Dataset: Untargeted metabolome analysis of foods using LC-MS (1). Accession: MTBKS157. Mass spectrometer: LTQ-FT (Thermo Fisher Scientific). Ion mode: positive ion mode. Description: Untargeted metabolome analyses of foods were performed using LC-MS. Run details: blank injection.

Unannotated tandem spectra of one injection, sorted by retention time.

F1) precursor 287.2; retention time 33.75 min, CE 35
243.3 100

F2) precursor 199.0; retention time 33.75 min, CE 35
157.9 100
163.2 86
97.0 69
135.1 55
92.9 45
111.1 44
156.9 36
94.8 23

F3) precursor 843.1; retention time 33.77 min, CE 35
420.3 100

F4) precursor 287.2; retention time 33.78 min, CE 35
242.1 100
269.3 48
241.1 13

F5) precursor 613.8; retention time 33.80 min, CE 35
597.5 100

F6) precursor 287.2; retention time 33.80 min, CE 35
269.1 100
151.2 57
271.1 52
256.0 31
225.1 29
240.8 22

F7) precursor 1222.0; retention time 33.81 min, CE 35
990.2 100
890.3 82
1070.0 52
979.1 37
825.7 35
461.4 19
383.8 16
410.2 12
1091.1 12

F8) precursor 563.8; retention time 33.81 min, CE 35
371.0 100

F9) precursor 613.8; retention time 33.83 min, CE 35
523.3 100
527.5 86
609.1 56
577.5 53
274.8 35

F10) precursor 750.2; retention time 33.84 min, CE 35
735.3 100
635.1 35
740.3 25
494.3 15

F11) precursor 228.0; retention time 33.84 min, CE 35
186.9 100
206.9 9
109.0 3
134.9 2
200.4 2

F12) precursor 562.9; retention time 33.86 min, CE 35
544.6 100
404.9 85
563.1 47
504.7 34

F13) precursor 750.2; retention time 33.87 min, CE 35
750.5 100
258.0 55
713.8 50
611.4 35
545.4 17

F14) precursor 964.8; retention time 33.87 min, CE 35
627.2 100
947.9 99
841.5 33
333.6 27
681.9 19

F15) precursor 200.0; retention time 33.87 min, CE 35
158.8 100
81.1 8
176.8 8
182.0 7
108.0 5
106.9 4
157.9 2

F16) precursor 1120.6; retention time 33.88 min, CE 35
447.8 100

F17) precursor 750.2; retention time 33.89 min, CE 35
718.1 100
641.0 41
342.3 17

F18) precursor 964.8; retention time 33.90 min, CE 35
951.4 100
946.7 68

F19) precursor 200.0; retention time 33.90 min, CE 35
158.9 100
182.4 20
158.0 6
83.0 6
121.8 5
155.0 4
107.1 3
138.3 3

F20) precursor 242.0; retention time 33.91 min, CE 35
200.8 100
154.3 53
231.7 41
242.3 26
199.4 17
219.1 14

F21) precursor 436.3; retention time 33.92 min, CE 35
391.1 100
347.4 28
391.7 14
418.8 7

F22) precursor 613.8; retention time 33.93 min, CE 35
528.9 100
541.7 52
473.1 41
553.9 35

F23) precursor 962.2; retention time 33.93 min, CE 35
944.8 100
681.7 44

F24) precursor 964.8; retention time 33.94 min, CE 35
726.2 100
929.3 54

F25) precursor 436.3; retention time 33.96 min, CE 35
391.0 100
281.1 7
420.8 7
307.1 4
395.1 4
418.6 3
260.7 3
202.8 2

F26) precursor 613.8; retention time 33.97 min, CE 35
492.5 100
596.3 78
316.3 71
609.5 55
250.2 32
271.6 31
262.9 27
567.6 27
461.3 24
410.1 22
572.9 21
473.2 20
292.7 19
285.8 18

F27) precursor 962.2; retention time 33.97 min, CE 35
947.6 100
634.7 38
514.4 26

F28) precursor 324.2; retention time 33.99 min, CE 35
268.2 100

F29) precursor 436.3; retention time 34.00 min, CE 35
391.1 100
207.0 6
355.3 4
260.5 3
409.4 3
373.1 2

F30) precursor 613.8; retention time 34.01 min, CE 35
528.8 100
576.6 41
297.0 35
253.1 28
596.1 27

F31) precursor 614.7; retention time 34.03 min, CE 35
597.5 100
570.7 36
315.2 32
568.1 26

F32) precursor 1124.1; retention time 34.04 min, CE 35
888.6 100

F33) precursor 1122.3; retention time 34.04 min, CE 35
1122.0 100
990.1 96
889.9 86
1085.6 57
778.1 47
991.2 46
758.2 36
878.5 22
891.4 19
766.1 19
677.8 10
452.1 10
879.8 6

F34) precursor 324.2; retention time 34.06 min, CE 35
268.2 100
212.1 3

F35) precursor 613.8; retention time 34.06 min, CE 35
509.6 100

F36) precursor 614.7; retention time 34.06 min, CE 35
614.7 100
380.7 49
579.2 35
597.5 33
493.2 22
570.3 18
469.1 10
596.9 9

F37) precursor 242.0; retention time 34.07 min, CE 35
200.9 100
224.1 9
214.5 5
196.2 4

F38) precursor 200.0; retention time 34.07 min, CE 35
158.9 100
126.0 12
129.0 7
95.3 6
106.1 3
153.9 3
181.9 3
138.2 3
72.9 2

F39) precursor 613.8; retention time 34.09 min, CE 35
596.1 100
435.3 36
483.0 36
480.0 28
604.5 22
613.7 19
581.0 10

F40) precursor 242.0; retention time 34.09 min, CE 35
200.9 100
224.1 28
156.1 16
88.2 13
218.8 12
135.1 11
225.2 8
223.2 8
141.0 4
204.9 3

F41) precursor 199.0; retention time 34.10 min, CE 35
106.8 100
97.0 82
115.1 57
181.0 54
82.9 38
111.1 36
157.9 36
161.2 33
70.1 30
86.2 19
162.3 19
144.8 18
114.0 16
184.0 15

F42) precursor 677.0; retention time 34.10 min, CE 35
672.4 100
299.0 86
501.7 45
636.0 24
676.9 17

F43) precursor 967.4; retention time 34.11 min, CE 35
545.0 100

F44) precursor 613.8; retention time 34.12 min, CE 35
506.2 100
596.2 97
571.1 84
555.2 24
525.2 21
554.1 19
344.9 13

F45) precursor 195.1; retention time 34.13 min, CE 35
138.1 100
177.2 66
133.0 29
88.9 25
176.6 18
151.1 16
163.1 10

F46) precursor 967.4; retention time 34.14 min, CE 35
958.7 100
803.1 56
710.9 40
924.8 22

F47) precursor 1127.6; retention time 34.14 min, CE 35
760.8 100
684.6 62
896.4 52

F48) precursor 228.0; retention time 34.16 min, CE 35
187.0 100
210.1 3
133.8 3
96.8 3
205.0 3
168.6 2
81.1 2

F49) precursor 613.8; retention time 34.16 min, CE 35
572.6 100
596.1 55
462.5 41
528.0 39
208.1 27
553.0 25
401.9 24
551.3 10

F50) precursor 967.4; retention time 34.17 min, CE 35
955.2 100
930.8 16

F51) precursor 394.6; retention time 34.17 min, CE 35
339.0 100
376.4 100
353.1 85
199.1 55
377.2 47
293.1 41
318.6 26
354.1 24
231.5 21
335.9 21
305.1 21
349.5 16
331.2 13
290.1 13

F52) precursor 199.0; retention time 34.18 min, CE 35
158.0 100
181.1 75
97.1 52
70.7 45
111.1 42
125.1 40
163.1 39
146.1 36
82.9 35
120.8 35
153.0 31
107.0 31
69.0 26
98.0 22

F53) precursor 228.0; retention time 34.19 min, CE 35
186.9 100

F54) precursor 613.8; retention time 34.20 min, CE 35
586.5 100
595.9 76
573.2 66
549.1 63
374.1 63
511.8 41
578.3 40
570.5 37
528.1 37
537.0 36
386.2 32
606.2 27
535.3 23
569.1 22

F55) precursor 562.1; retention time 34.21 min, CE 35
543.7 100
497.4 62
367.3 60
428.0 58
483.8 57
475.3 35
491.0 18

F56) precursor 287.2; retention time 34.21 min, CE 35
269.2 100
257.3 44
225.1 43
245.9 42
268.2 27
244.9 22
209.2 21
199.1 21
124.8 20
259.1 20
214.1 17
266.0 16
250.9 15
267.2 11

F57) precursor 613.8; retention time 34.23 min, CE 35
567.7 100
597.9 75
595.1 67
554.0 41
585.3 30
586.2 24
572.7 13

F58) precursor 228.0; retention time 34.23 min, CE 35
186.9 100
204.8 15
88.8 12
209.3 8
200.1 5
108.0 5
191.4 3

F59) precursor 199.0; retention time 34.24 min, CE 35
158.0 100
181.0 81
81.0 43
163.1 37
121.1 33
107.1 32
128.3 28
83.2 28
74.3 27
190.2 25
111.0 22
97.0 19
111.9 18
92.9 16

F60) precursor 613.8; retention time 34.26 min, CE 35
214.0 100
484.2 94
309.3 34

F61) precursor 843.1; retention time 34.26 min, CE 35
528.0 100
759.5 60

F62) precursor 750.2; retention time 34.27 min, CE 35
733.0 100
691.7 45
703.5 35

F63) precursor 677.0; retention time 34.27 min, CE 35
354.4 100
319.1 47

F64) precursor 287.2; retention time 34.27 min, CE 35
199.3 100
269.3 84
225.3 72
181.4 69
245.9 28
198.5 25
233.1 15
117.0 15
217.2 11

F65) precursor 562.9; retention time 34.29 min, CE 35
475.1 100
482.9 75

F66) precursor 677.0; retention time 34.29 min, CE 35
618.3 100
516.8 98
662.1 87
641.4 69
475.4 51
629.2 44
676.7 22

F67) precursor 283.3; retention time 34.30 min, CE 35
265.5 100
177.1 90
264.7 84
247.3 48
237.2 27
179.9 26
95.1 15
195.1 14

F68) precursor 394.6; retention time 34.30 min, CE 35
376.3 100
369.0 87
377.2 87
150.9 83
313.0 80
210.6 64
296.1 52
253.5 51

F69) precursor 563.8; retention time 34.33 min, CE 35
554.7 100
545.6 54
522.2 28
313.4 19
547.4 18
255.2 16
517.0 9
518.1 8

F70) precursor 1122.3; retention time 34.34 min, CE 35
990.1 100
890.2 57
1122.2 45
1089.6 34
879.4 23
990.7 20
878.2 20
666.3 17
891.4 15
462.3 7
991.5 6
647.5 4
678.5 3

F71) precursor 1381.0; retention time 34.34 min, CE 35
1113.1 100

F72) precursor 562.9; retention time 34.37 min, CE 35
535.3 100
545.0 69
472.9 67
524.0 63
395.2 21

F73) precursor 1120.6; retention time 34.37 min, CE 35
1081.2 100

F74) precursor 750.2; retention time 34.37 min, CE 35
704.1 100
630.3 62

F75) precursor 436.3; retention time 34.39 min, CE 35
391.2 100
390.5 8
408.1 7
419.0 4
436.4 3
213.2 2

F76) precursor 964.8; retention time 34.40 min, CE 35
868.4 100

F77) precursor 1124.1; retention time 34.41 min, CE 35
343.0 100
991.9 32

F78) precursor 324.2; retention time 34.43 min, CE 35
268.2 100
212.1 2

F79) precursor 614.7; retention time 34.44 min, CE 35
595.8 100
602.1 91
327.5 66
578.2 61
569.0 51
579.2 34
450.8 25
567.8 13

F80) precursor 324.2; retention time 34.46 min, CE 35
268.2 100
212.1 4

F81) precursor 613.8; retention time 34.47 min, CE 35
583.9 100
551.5 43
576.8 42
592.9 29
415.5 23
577.8 18
540.0 17

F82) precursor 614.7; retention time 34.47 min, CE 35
596.2 100
518.1 19

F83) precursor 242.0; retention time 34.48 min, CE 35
200.9 100
200.0 44
223.3 38
114.2 16
238.2 11
95.1 8

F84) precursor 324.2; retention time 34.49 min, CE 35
268.2 100
212.1 3

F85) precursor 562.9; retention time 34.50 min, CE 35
425.3 100

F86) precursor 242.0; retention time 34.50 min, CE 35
200.9 100
224.1 31
199.9 30
223.3 25
196.2 13
198.3 12
171.0 12
206.3 10
95.0 10
113.0 6
108.9 3

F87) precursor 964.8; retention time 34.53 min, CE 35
457.3 100

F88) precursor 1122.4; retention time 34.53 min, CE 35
1122.3 100
990.1 87
890.5 64
878.6 55
686.0 25
679.3 14
766.1 11

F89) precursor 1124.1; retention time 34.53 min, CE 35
765.9 100
722.4 40
1088.9 33

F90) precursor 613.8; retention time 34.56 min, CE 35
553.8 100
577.3 79
595.8 67
613.7 36
486.9 25

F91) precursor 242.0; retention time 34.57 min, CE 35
201.0 100
221.2 11
224.2 8
79.0 2
210.1 2
122.0 2
